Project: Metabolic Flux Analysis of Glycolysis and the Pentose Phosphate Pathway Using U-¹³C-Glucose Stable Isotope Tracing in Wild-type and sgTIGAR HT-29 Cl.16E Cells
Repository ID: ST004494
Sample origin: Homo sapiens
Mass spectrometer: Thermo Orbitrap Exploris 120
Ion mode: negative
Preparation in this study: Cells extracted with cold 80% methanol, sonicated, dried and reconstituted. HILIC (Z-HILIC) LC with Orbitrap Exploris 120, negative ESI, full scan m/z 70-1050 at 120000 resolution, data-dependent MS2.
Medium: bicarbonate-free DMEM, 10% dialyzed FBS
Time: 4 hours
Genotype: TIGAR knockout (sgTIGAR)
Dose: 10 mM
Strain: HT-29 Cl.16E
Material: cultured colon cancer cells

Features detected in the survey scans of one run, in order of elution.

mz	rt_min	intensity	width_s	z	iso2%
793.5016	0.39	6.3e5	4	-	-
112.9856	0.39	4.9e5	3	-	-
695.3119	0.39	4.9e5	1	-	-
848.5819	0.39	4.6e5	4	-	-
397.2262	0.39	4.6e5	2	-	-
731.2938	0.39	4.4e5	2	-	-
782.3268	0.39	3.7e5	3	-	-
801.5809	0.39	3.6e5	3	-	-
75.8115	0.39	3.4e5	1	-	-
116.0717	0.39	2.5e5	3	-	-
840.5760	0.39	1.7e6	4	1	-
685.2901	0.39	1.6e6	2	1	-
866.5916	0.39	1.2e6	5	1	-
585.5099	0.39	1.1e6	2	-	-
200.0120	0.39	8.1e5	2	-	-
679.2808	0.39	7.8e5	2	-	-
850.5969	0.39	7.4e5	4	-	-
90.0097	0.39	7.1e5	1	-	-
755.2952	0.39	4.1e5	3	-	-
533.4554	0.40	9.7e5	3	-	-
158.0611	0.40	9.5e5	1	-	-
184.9843	0.40	8.6e5	1	-	-
91.0301	0.40	7.5e5	2	-	-
298.2469	0.40	7.1e5	4	-	-
653.2655	0.40	6.5e5	2	-	-
831.5947	0.40	6.2e5	2	-	-
267.2732	0.40	6.1e5	2	-	-
353.2098	0.40	5.4e5	4	-	-
800.5632	0.40	4.5e5	3	-	-
357.1496	0.40	4.0e5	5	-	-
828.6148	0.40	3.8e5	6	-	-
309.2435	0.40	3.3e5	3	-	-
772.5290	0.40	1.3e6	3	-	-
299.2017	0.40	1.2e6	2	1	-
422.3276	0.40	1.1e6	3	1	-
313.2749	0.40	8.5e5	4	-	-
313.1645	0.40	8.0e5	3	-	-
277.1446	0.40	7.6e5	2	-	-
839.5631	0.40	6.7e5	3	-	-
238.0721	0.40	6.3e5	2	-	-
827.5928	0.40	6.2e5	4	-	-
335.2205	0.40	5.7e5	1	-	-
830.6267	0.40	5.3e5	5	-	-
323.2591	0.40	5.0e5	1	-	-
655.2623	0.40	4.9e5	1	-	-
824.5807	0.40	4.8e5	5	-	-
848.6205	0.40	4.3e5	3	-	-
825.5828	0.40	4.1e5	2	-	-
784.3244	0.40	4.1e5	2	-	-
193.0870	0.40	3.2e5	3	-	-
986.7785	0.40	3.0e5	2	-	-
87.6166	0.40	3.0e5	6	-	-
820.5506	0.40	2.6e5	2	-	-
87.9519	0.40	2.6e5	2	-	-
90.9552	0.40	2.3e5	5	-	-
864.5761	0.40	1.5e6	4	-	-
774.5419	0.40	1.4e6	5	1	-
814.5605	0.40	1.4e6	5	1	-
804.6117	0.40	1.2e6	5	1	-
774.5662	0.40	8.9e5	5	1	-
766.5399	0.40	7.8e5	4	1	-
90.7312	0.40	6.6e5	6	-	-
734.5133	0.40	5.5e5	4	-	-
152.0353	0.40	5.4e5	1	-	-
760.5291	0.40	4.7e5	2	-	-
149.0608	0.40	4.7e5	3	-	-
734.4774	0.40	4.3e5	4	-	-
298.1297	0.40	3.7e5	8	-	-
1012.7945	0.40	3.5e5	2	-	-
237.2352	0.40	3.5e5	2	-	-
700.5286	0.40	3.1e5	4	-	-
763.5692	0.40	3.0e5	2	-	-
300.0260	0.40	2.8e5	1	-	-
82.9463	0.40	2.4e5	3	-	-
321.2200	0.41	1.4e6	3	-	-
804.5770	0.41	1.1e6	6	1	-
149.0096	0.41	1.0e6	2	-	-
736.4923	0.41	8.6e5	4	1	-
738.5073	0.41	7.0e5	4	1	-
765.5479	0.41	6.6e5	6	-	-
754.2954	0.41	6.5e5	2	-	-
239.2017	0.41	5.2e5	2	-	-
807.6172	0.41	3.4e5	2	-	-
80.2796	0.41	1.9e5	2	-	-
793.5702	0.41	1.5e6	5	1	-
802.5972	0.41	1.4e6	6	1	-
365.1394	0.41	1.2e6	2	-	-
802.5601	0.41	1.0e6	6	1	-
299.0264	0.41	9.4e5	2	-	-
799.5608	0.41	8.4e5	4	-	-
242.2207	0.41	8.4e5	3	-	-
251.2017	0.41	4.9e5	3	-	-
556.2681	0.41	4.6e5	3	-	-
698.5130	0.41	4.2e5	3	-	-
445.1869	0.41	3.9e5	5	-	-
580.2682	0.41	3.5e5	3	-	-
90.8427	0.41	3.5e5	4	-	-
239.2419	0.41	3.3e5	2	-	-
813.5482	0.41	2.8e5	2	-	-
84.7257	0.41	2.5e5	2	-	-
158.0360	0.41	2.4e5	1	-	-
757.5500	0.41	1.9e5	2	-	-
776.5439	0.42	1.3e6	5	1	-
830.5920	0.42	1.1e6	6	-	-
309.2047	0.42	6.7e5	3	-	-
687.4799	0.42	3.8e5	4	-	-
800.5825	0.42	3.7e5	5	-	-
717.5256	0.42	2.6e5	5	-	-
128.0354	0.42	2.5e5	85	-	-
317.2123	0.42	2.5e5	3	-	-
390.2684	0.42	2.0e5	2	-	-
235.2286	0.42	2.0e5	2	-	-
343.2279	0.42	1.7e5	3	-	-
225.1860	0.42	1.5e6	2	-	-
742.5392	0.42	1.0e6	5	1	-
736.5137	0.42	9.3e5	5	1	-
295.2279	0.42	6.9e5	3	-	-
217.9765	0.42	6.7e5	1	-	-
740.5241	0.42	5.1e5	5	1	-
672.4976	0.42	3.7e5	4	-	-
554.2524	0.42	2.7e5	2	-	-
326.2701	0.42	2.4e5	3	-	-
254.1398	0.42	2.3e5	4	-	-
249.0323	0.42	2.3e5	1	-	-
641.0906	0.42	1.7e5	92	-	-
239.1288	0.43	1.5e6	2	1	-
135.0452	0.43	8.4e5	2	-	-
234.9837	0.43	6.2e5	1	-	-
898.5789	0.43	4.2e5	6	-	-
283.2279	0.43	4.1e5	3	-	-
150.0019	0.43	3.3e5	1	-	-
283.1106	0.43	2.8e5	1	-	-
764.5440	0.43	1.7e6	6	-	-
144.0455	0.43	1.3e6	1	-	-
773.5464	0.43	7.5e5	3	-	-
248.9733	0.43	7.1e5	2	-	-
87.8406	0.43	5.8e5	3	-	-
314.2160	0.43	4.5e5	3	-	-
819.5508	0.43	4.1e5	7	-	-
862.5600	0.43	3.7e5	1	-	-
388.2529	0.43	3.3e5	3	-	-
339.1813	0.43	3.1e5	2	-	-
84.7260	0.43	2.3e5	4	-	-
319.2279	0.43	2.2e5	2	-	-
287.1429	0.43	2.1e5	4	-	-
832.6052	0.43	1.7e5	5	-	-
224.0564	0.44	8.7e5	2	-	-
151.0401	0.44	8.1e5	1	-	-
686.4763	0.44	7.0e5	4	-	-
688.4927	0.44	5.9e5	5	-	-
255.1967	0.44	5.6e5	3	-	-
207.1390	0.44	4.5e5	3	-	-
793.5360	0.44	4.3e5	5	-	-
362.2911	0.44	3.9e5	4	-	-
281.1734	0.44	3.6e5	2	-	-
712.4920	0.44	2.5e5	4	-	-
197.0204	0.44	2.5e5	2	-	-
433.3322	0.44	2.2e5	3	-	-
285.2435	0.44	1.2e6	4	1	-
715.5113	0.44	8.8e5	5	-	-
168.9894	0.44	7.7e5	32	-	-
311.2229	0.44	5.7e5	3	-	-
273.1708	0.44	4.7e5	2	-	-
694.4665	0.44	2.6e5	4	-	-
211.1703	0.44	2.6e5	3	-	-
477.3433	0.44	2.0e5	4	-	-
821.5666	0.44	1.9e5	6	-	-
734.4601	0.45	1.0e6	4	1	-
708.4458	0.45	1.0e6	5	1	-
197.1547	0.45	9.1e5	3	-	-
270.2156	0.45	8.0e5	3	-	-
94.0047	0.45	6.2e5	1	-	-
716.5235	0.45	4.9e5	5	-	-
410.2347	0.45	3.0e5	3	-	-
227.1288	0.45	2.0e5	2	-	-
873.5665	0.45	1.9e5	3	-	-
229.1809	0.45	3.2e5	2	-	-
537.3645	0.45	3.1e5	4	-	-
413.2092	0.45	3.1e5	4	-	-
120.0316	0.45	2.3e5	7	-	-
233.0832	0.45	2.3e5	2	-	-
325.1575	0.45	2.0e5	2	-	-
706.4300	0.45	5.4e5	4	1	-
695.1946	0.45	2.0e5	2	-	-
224.1656	0.46	3.4e5	2	-	-
354.1087	0.46	3.2e5	2	-	-
299.1418	0.46	2.9e5	2	-	-
351.1342	0.46	2.5e5	2	-	-
632.3932	0.46	2.4e5	4	-	-
251.1290	0.46	1.8e5	2	-	-
226.1449	0.46	1.7e5	1	-	-
680.4142	0.46	4.8e5	4	-	-
241.1809	0.46	4.7e5	3	-	-
167.0615	0.46	3.0e5	1	-	-
230.9969	0.47	8.8e5	2	-	-
183.1390	0.47	6.2e5	3	1	-
656.3571	0.47	2.3e5	3	-	-
820.5543	0.47	2.0e5	4	-	-
154.9474	0.47	2.0e5	68	-	-
277.1446	0.47	7.5e5	2	1	-
759.5658	0.47	7.5e5	5	1	-
313.2385	0.47	4.4e5	6	-	-
227.1653	0.47	4.1e5	4	-	-
733.5503	0.47	3.8e5	5	-	-
182.0095	0.47	2.7e5	1	-	-
251.1653	0.47	2.6e5	2	-	-
84.9906	0.47	2.0e5	2	-	-
265.1574	0.47	2.0e5	2	-	-
632.3577	0.47	1.8e5	4	-	-
183.0047	0.48	1.3e6	1	-	-
628.3256	0.48	2.5e5	4	1	-
108.0455	0.48	1.7e5	2	-	-
93.0094	0.48	1.2e6	1	-	-
273.1272	0.48	1.0e6	5	-	-
654.3414	0.48	3.0e5	5	1	-
253.1234	0.48	2.2e5	2	-	-
283.1915	0.48	2.1e5	5	-	-
371.0595	0.48	1.8e5	2	-	-
611.3314	0.48	1.7e5	5	-	-
221.1547	0.49	1.1e6	2	1	-
162.9824	0.49	7.3e5	1	-	-
255.1238	0.49	2.1e5	2	-	-
135.0452	0.49	4.0e5	2	-	-
606.3415	0.49	3.5e5	5	-	-
309.1705	0.49	3.2e5	4	-	-
243.1966	0.49	2.2e5	4	-	-
220.1468	0.49	2.2e5	2	-	-
378.1534	0.49	2.2e5	2	-	-
375.1788	0.49	2.1e5	2	-	-
734.5536	0.49	2.1e5	5	-	-
591.3417	0.49	2.0e5	3	-	-
761.5817	0.49	1.0e6	6	1	-
169.1234	0.49	5.6e5	3	-	-
630.3414	0.49	3.6e5	5	-	-
534.3203	0.49	3.5e5	4	1	-
295.1340	0.49	2.1e5	3	-	-
582.3419	0.50	9.3e5	5	1	-
273.6289	0.50	3.2e5	5	-	-
239.1264	0.50	1.2e6	2	1	-
258.0078	0.50	2.7e5	2	-	-
99.0088	0.50	1.7e5	3	-	-
225.0076	0.51	1.3e6	2	-	-
555.2936	0.51	5.3e5	4	-	-
237.1860	0.51	3.7e5	2	-	-
281.1759	0.51	2.6e5	2	-	-
226.0072	0.51	2.1e5	2	-	-
594.3414	0.51	1.7e5	5	-	-
213.1496	0.51	6.3e5	2	1	-
414.2133	0.51	5.8e5	3	1	-
315.2541	0.51	3.0e5	5	-	-
557.2998	0.51	2.3e5	4	-	-
284.2232	0.52	2.3e5	3	-	-
531.2937	0.52	2.2e5	5	-	-
155.8657	0.52	1.9e5	4	-	-
634.2764	0.52	1.7e5	4	-	-
134.8947	0.52	6.6e5	3	-	-
145.0408	0.52	5.0e5	1	-	-
167.0201	0.52	4.5e5	1	-	-
554.3092	0.52	4.4e5	4	1	-
149.0096	0.52	3.5e5	1	-	-
229.1809	0.52	2.4e5	2	-	-
172.0404	0.53	8.6e5	1	1	-
159.0564	0.53	7.9e5	1	-	-
112.0517	0.53	4.9e5	30	-	-
72.9931	0.53	3.3e5	2	-	-
225.1107	0.53	2.9e5	1	-	-
107.0502	0.53	2.1e5	1	-	-
327.2542	0.53	2.0e5	3	-	-
530.2788	0.53	1.9e5	5	-	-
613.2511	0.53	1.8e5	3	-	-
269.1395	0.54	1.3e6	3	1	-
270.2075	0.54	8.4e5	2	1	-
289.1657	0.54	6.0e5	2	1	-
203.0020	0.54	4.2e5	1	-	-
285.2072	0.54	2.7e5	3	-	-
153.8686	0.54	2.6e5	3	-	-
610.2764	0.54	2.5e5	4	1	-
482.2946	0.54	2.4e5	3	-	-
810.5306	0.54	2.3e5	3	1	-
531.2819	0.54	2.1e5	4	-	-
564.3672	0.54	1.7e5	4	-	-
530.2894	0.54	8.3e5	4	-	-
199.1340	0.54	4.8e5	2	-	-
555.2821	0.54	3.6e5	4	-	-
226.0180	0.54	3.2e5	1	-	-
244.1377	0.54	3.1e5	2	-	-
273.1343	0.54	2.3e5	3	-	-
608.2607	0.54	2.2e5	3	-	-
259.1116	0.54	2.0e5	3	-	-
134.8947	0.54	1.1e6	2	-	-
201.1132	0.54	7.9e5	1	-	-
784.5141	0.54	4.2e5	3	1	-
909.5500	0.54	4.1e5	3	1	-
125.0972	0.54	4.1e5	1	-	-
136.8917	0.54	3.2e5	3	-	-
155.1078	0.54	1.9e5	2	-	-
588.2920	0.54	1.9e5	4	-	-
626.3464	0.55	1.1e6	2	1	-
861.5501	0.55	9.6e5	2	1	-
885.5504	0.55	9.3e5	3	1	-
504.2734	0.55	8.1e5	3	1	-
883.5346	0.55	6.9e5	3	1	-
492.3460	0.55	6.8e5	4	1	-
297.1344	0.55	6.0e5	2	-	-
863.5658	0.55	5.7e5	2	1	27
538.3515	0.55	5.5e5	3	1	-
604.3624	0.55	5.5e5	3	1	-
857.5186	0.55	5.4e5	2	1	-
509.2883	0.55	5.1e5	2	1	-
508.3410	0.55	5.0e5	2	1	-
215.1653	0.55	4.9e5	1	-	-
881.5186	0.55	4.9e5	3	1	-
568.3990	0.55	4.5e5	2	1	-
662.3652	0.55	3.5e5	2	1	-
502.2577	0.55	3.3e5	2	-	-
556.2857	0.55	3.1e5	4	-	-
207.1390	0.55	2.9e5	2	-	-
583.3353	0.55	2.9e5	3	1	-
129.0558	0.55	2.8e5	2	-	-
782.4977	0.55	2.6e5	3	1	-
492.2732	0.55	2.4e5	3	-	-
664.3817	0.55	2.3e5	3	-	-
855.5031	0.55	2.1e5	3	1	-
831.5031	0.55	2.0e5	2	1	-
843.5391	0.55	2.0e5	3	-	-
585.3526	0.55	1.9e5	3	-	-
746.4962	0.55	1.7e5	2	-	-
807.5031	0.55	1.6e6	2	1	21
732.4823	0.55	1.3e6	2	1	11
833.5187	0.55	1.3e6	2	1	-
602.3465	0.55	1.0e6	2	1	-
506.3251	0.55	9.3e5	2	1	-
628.3625	0.55	8.1e5	2	1	-
578.3465	0.55	7.6e5	2	1	-
568.3622	0.55	6.8e5	2	1	-
537.3311	0.55	6.7e5	2	1	-
566.3829	0.55	6.5e5	2	1	-
563.3467	0.55	5.9e5	2	1	-
256.1919	0.55	5.4e5	2	-	-
600.3309	0.55	4.8e5	2	1	-
566.3461	0.55	4.8e5	2	-	-
198.0772	0.55	4.8e5	1	-	-
887.5653	0.55	4.7e5	2	1	-
335.1477	0.55	4.6e5	1	-	-
557.3206	0.55	4.2e5	3	-	-
859.5344	0.55	3.9e5	2	1	-
375.0341	0.55	3.0e5	1	-	-
565.3620	0.55	2.9e5	2	-	-
481.2571	0.55	2.8e5	2	-	-
805.4870	0.55	2.7e5	2	1	-
608.3927	0.55	2.5e5	3	1	-
779.4711	0.55	2.4e5	1	1	-
466.3305	0.55	2.4e5	2	-	-
327.2178	0.55	2.4e5	2	-	-
227.1289	0.55	2.3e5	2	-	-
735.4928	0.55	2.1e5	2	-	-
393.0448	0.55	2.0e5	1	-	-
730.4670	0.55	1.9e5	2	-	-
257.1395	0.55	1.8e5	9	-	-
774.5286	0.55	1.7e5	2	-	-
526.2943	0.56	1.7e6	2	1	-
464.3147	0.56	1.7e6	2	1	-
303.0641	0.56	1.6e6	1	-	-
526.3146	0.56	1.3e6	2	1	-
540.3672	0.56	1.0e6	2	1	-
514.3247	0.56	1.0e6	1	1	-
502.2942	0.56	7.7e5	2	1	-
277.0176	0.56	6.4e5	1	-	-
557.3563	0.56	5.8e5	2	1	-
345.2282	0.56	5.6e5	1	-	-
185.1183	0.56	5.6e5	1	-	-
450.2070	0.56	5.5e5	1	-	-
462.2990	0.56	5.5e5	2	1	-
129.0921	0.56	5.1e5	1	-	-
177.0921	0.56	4.9e5	1	-	-
636.3495	0.56	4.9e5	2	-	-
163.0612	0.56	4.9e5	1	-	-
94.0298	0.56	4.5e5	1	-	-
343.2124	0.56	4.5e5	2	-	-
540.3305	0.56	4.4e5	2	1	-
365.1176	0.56	4.2e5	1	-	-
305.0612	0.56	4.1e5	1	-	-
527.2870	0.56	4.1e5	2	-	-
401.0878	0.56	3.9e5	1	-	-
249.0323	0.56	3.9e5	2	-	-
450.2990	0.56	3.8e5	2	-	-
339.0408	0.56	3.6e5	1	-	-
513.2024	0.56	3.1e5	1	-	-
123.9021	0.56	3.1e5	2	-	-
187.1340	0.56	2.8e5	2	-	-
653.3755	0.56	2.6e5	2	-	-
435.2517	0.56	2.5e5	2	-	-
725.3886	0.56	2.5e5	1	-	-
529.3033	0.56	2.4e5	2	-	-
357.2217	0.56	2.4e5	1	-	-
483.1696	0.56	2.2e5	1	-	-
93.0346	0.56	2.1e5	1	-	-
287.2228	0.56	2.0e5	2	-	-
739.4125	0.56	2.0e5	2	-	-
740.4924	0.56	1.9e5	1	-	-
